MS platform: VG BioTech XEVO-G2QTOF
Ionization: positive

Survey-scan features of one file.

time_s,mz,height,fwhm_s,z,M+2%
825,163.962,1.2e2,5,-,-
826,100.932,3.0e2,4,-,-
826,246.859,1.8e2,8,-,-
827,164.946,3.7e2,16,-,-
827,184.983,3.2e2,5,-,-
827,97.965,1.8e2,5,-,-
827,258.883,2.5e2,10,-,-
827,96.958,2.2e2,3,-,-
827,114.970,1.6e2,3,-,-
827,126.957,1.2e2,5,-,-
828,258.888,2.4e2,9,-,-
828,154.989,1.9e2,11,-,-
828,160.970,1.2e2,13,-,-
828,149.938,1.2e2,2,-,-
828,161.968,2.6e2,10,-,-
828,131.929,1.2e2,23,-,-
829,183.985,1.3e2,5,-,-
830,184.987,3.2e2,2,-,-
830,117.931,3.2e2,4,-,-
830,117.941,1.6e2,4,-,-
830,195.949,1.5e2,8,-,-
830,133.951,1.3e2,8,-,-
830,241.881,2.2e2,2,-,-
830,158.000,2.0e2,3,-,-
830,154.971,1.2e2,5,-,-
831,145.957,2.4e2,15,-,-
831,193.933,1.3e2,3,-,-
831,223.061,1.5e2,3,-,-
832,184.978,2.0e2,4,-,-
832,114.964,1.6e2,7,-,-
832,129.953,1.6e2,2,-,-
832,111.969,1.2e2,1,-,-
833,241.884,2.3e2,3,-,-
833,184.960,1.6e2,4,-,-
833,147.934,1.3e2,4,-,-
834,187.964,2.6e2,7,-,-
834,246.864,1.4e2,4,-,-
835,156.966,2.5e2,9,-,-
835,100.931,2.5e2,19,-,-
835,258.892,2.2e2,5,-,-
836,143.965,3.1e2,2,-,-
836,158.003,2.0e2,7,-,-
837,149.933,1.7e2,2,-,-
837,246.868,1.4e2,2,-,-
838,235.869,2.1e2,3,-,-
838,100.934,2.0e2,9,-,-
838,169.974,1.3e2,8,-,-
839,200.977,1.6e2,3,-,-
839,114.967,1.4e2,3,-,-
839,74.953,1.4e2,4,-,-
840,134.956,1.4e2,6,-,-
840,147.934,2.0e2,2,-,-
840,116.947,2.0e2,12,-,-
840,258.886,1.9e2,8,-,-
840,171.993,1.7e2,3,-,-
841,241.884,1.8e2,5,-,-
841,89.937,1.5e2,6,-,-
844,161.970,2.1e2,4,-,-
844,133.950,2.0e2,8,-,-
844,158.001,1.8e2,3,-,-
844,145.949,1.6e2,3,-,-
844,171.990,1.5e2,5,-,-
844,262.859,1.4e2,6,-,-
845,531.797,1.2e2,5,-,-
845,89.942,1.8e2,6,-,-
845,96.964,1.7e2,3,-,-
846,184.991,2.3e2,8,-,-
846,202.949,1.2e2,2,-,-
846,145.958,1.7e2,8,-,-
846,119.943,1.4e2,2,-,-
846,158.006,1.2e2,2,-,-
846,171.993,1.5e2,4,-,-
847,184.962,1.6e2,3,-,-
847,74.954,1.4e2,4,-,-
848,235.871,2.0e2,4,-,-
848,172.977,1.4e2,5,-,-
849,241.884,1.5e2,6,-,-
849,133.948,1.8e2,12,-,-
849,258.891,1.4e2,4,-,-
850,96.958,1.4e2,4,-,-
850,241.879,1.3e2,11,-,-
851,184.985,3.7e2,4,-,-
851,134.955,1.7e2,5,-,-
852,164.946,2.6e2,5,-,-
852,158.000,1.4e2,4,-,-
852,186.979,1.8e2,3,-,-
853,96.961,2.9e2,6,-,-
853,139.964,3.1e2,14,-,-
853,142.965,2.6e2,9,-,-
853,130.006,1.8e2,6,-,-
853,531.806,1.4e2,2,-,-
854,263.868,1.2e2,2,-,-
854,195.951,2.5e2,6,-,-
854,153.129,1.4e2,6,-,-
855,171.990,2.0e2,3,-,-
855,158.003,1.9e2,8,-,-
855,89.941,1.8e2,6,-,-
855,145.953,1.6e2,13,-,-
855,147.932,2.2e2,5,-,-
856,184.961,1.3e2,5,-,-
856,142.957,3.1e2,5,-,-
856,187.966,1.2e2,9,-,-
857,131.970,1.2e2,6,-,-
857,161.970,1.5e2,6,-,-
857,154.970,1.5e2,8,-,-
857,186.978,1.3e2,4,-,-
858,136.956,2.0e2,4,-,-
858,164.946,1.7e2,6,-,-
860,100.931,2.0e2,4,-,-
860,235.874,1.4e2,5,-,-
860,169.974,1.5e2,3,-,-
861,187.958,1.7e2,5,-,-
861,195.947,3.0e2,11,-,-
862,89.938,1.8e2,4,-,-
862,263.865,1.4e2,4,-,-
862,147.928,1.4e2,4,-,-
862,106.993,1.3e2,16,-,-
862,172.979,1.3e2,2,-,-
862,156.966,3.3e2,15,-,-
862,191.935,1.7e2,2,-,-
863,258.888,2.5e2,6,-,-
863,235.868,1.2e2,3,-,-
864,131.930,1.4e2,3,-,-
864,223.943,1.4e2,8,-,-
864,128.973,1.2e2,3,-,-
864,133.952,1.6e2,3,-,-
864,114.970,1.4e2,4,-,-
865,186.981,1.3e2,6,-,-
865,167.955,1.8e2,2,-,-
867,153.127,1.3e2,4,-,-
868,182.962,1.9e2,7,-,-
868,142.955,1.5e2,7,-,-
868,89.937,1.4e2,5,-,-
868,258.881,1.4e2,3,-,-
868,116.948,1.3e2,6,-,-
869,136.953,3.9e2,2,-,-
869,195.952,2.1e2,4,-,-
869,241.883,1.5e2,4,-,-
869,158.005,2.3e2,7,-,-
870,187.961,1.7e2,7,-,-
870,114.972,1.4e2,2,-,-
870,171.995,1.6e2,4,-,-
870,163.966,1.5e2,4,-,-
871,154.968,1.8e2,4,-,-
871,208.944,1.4e2,2,-,-
871,303.885,1.2e2,3,-,-
872,145.954,2.3e2,11,-,-
873,182.990,1.3e2,3,-,-
873,148.975,1.3e2,4,-,-
873,99.078,1.2e2,3,-,-
873,112.956,1.6e2,2,-,-
874,146.937,3.0e2,5,-,-
874,130.009,1.7e2,3,-,-
874,164.948,1.7e2,8,-,-
874,182.963,2.3e2,5,-,-
874,184.981,1.7e2,5,-,-
875,142.958,3.5e2,6,-,-
875,161.968,2.5e2,3,-,-
875,154.964,1.8e2,4,-,-
875,182.958,1.7e2,7,-,-
875,186.981,1.9e2,5,-,-
875,178.940,1.3e2,4,-,-
875,195.940,1.2e2,4,-,-
877,241.884,1.2e2,5,-,-
877,140.998,1.2e2,3,-,-
877,184.986,2.6e2,7,-,-
878,258.888,2.2e2,2,-,-
878,89.940,2.0e2,14,-,-
878,146.943,1.3e2,5,-,-
878,171.995,1.5e2,4,-,-
878,142.990,1.2e2,3,-,-
879,161.971,2.1e2,15,-,-
879,97.970,1.5e2,2,-,-
880,164.946,2.2e2,4,-,-
880,149.929,1.6e2,6,-,-
881,100.931,1.3e2,3,-,-
881,153.128,1.4e2,3,-,-
881,130.010,1.2e2,3,-,-
881,276.889,1.3e2,2,-,-
881,195.955,1.2e2,2,-,-
882,187.966,1.2e2,4,-,-
882,96.958,2.0e2,4,-,-
882,187.958,1.9e2,4,-,-
883,142.992,1.3e2,5,-,-
883,130.006,1.2e2,4,-,-
883,114.973,1.5e2,6,-,-
883,140.995,1.5e2,7,-,-
884,182.961,1.6e2,3,-,-
884,258.886,1.2e2,5,-,-
885,149.932,1.8e2,5,-,-
885,147.934,1.8e2,5,-,-
885,153.126,1.7e2,3,-,-
885,136.947,1.2e2,6,-,-
886,275.888,1.6e2,5,-,-
886,191.934,1.7e2,2,-,-
886,140.999,1.2e2,3,-,-
887,182.958,1.8e2,2,-,-
887,154.967,1.7e2,11,-,-
887,136.952,3.3e2,2,-,-
887,184.983,2.8e2,2,-,-
